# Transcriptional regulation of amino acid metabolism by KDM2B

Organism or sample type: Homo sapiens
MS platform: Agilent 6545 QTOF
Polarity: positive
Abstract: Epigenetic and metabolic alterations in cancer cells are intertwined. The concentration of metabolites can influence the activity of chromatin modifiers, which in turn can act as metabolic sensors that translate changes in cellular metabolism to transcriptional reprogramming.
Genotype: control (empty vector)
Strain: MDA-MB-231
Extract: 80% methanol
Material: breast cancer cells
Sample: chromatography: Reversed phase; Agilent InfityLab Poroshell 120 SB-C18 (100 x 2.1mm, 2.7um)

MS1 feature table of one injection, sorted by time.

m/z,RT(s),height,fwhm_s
281.247,928,2.0e5,12
270.242,928,1.6e5,4
290.232,929,5.8e5,4
301.236,929,4.5e5,5
362.289,929,2.5e5,6
221.153,929,9.9e5,5
162.989,929,8.6e5,6
297.081,929,8.2e5,70
287.221,929,2.7e5,5
272.294,929,2.0e5,3
497.159,929,1.6e5,5
334.221,929,1.6e5,9
307.201,930,1.3e6,5
452.321,930,3.2e5,5
298.293,930,2.9e5,5
443.112,931,3.4e5,5
289.256,931,1.7e5,3
298.081,931,1.5e5,53
311.305,931,8.3e5,17
426.320,931,4.2e5,4
299.232,931,1.9e5,6
284.221,931,1.5e5,8
83.086,932,1.9e5,9
215.182,933,6.2e5,55
269.210,933,4.1e5,12
286.236,933,7.0e5,8
471.107,933,3.3e5,6
243.195,934,6.4e5,14
123.080,934,3.5e5,141
136.112,934,1.9e5,8
251.200,934,1.6e5,16
352.247,936,2.7e5,4
301.140,936,2.4e5,3
417.347,936,2.1e5,7
167.106,936,1.9e5,85
297.289,937,1.4e6,6
288.252,937,9.2e5,5
323.232,937,7.2e5,4
150.026,937,3.5e5,5
287.240,937,2.1e5,14
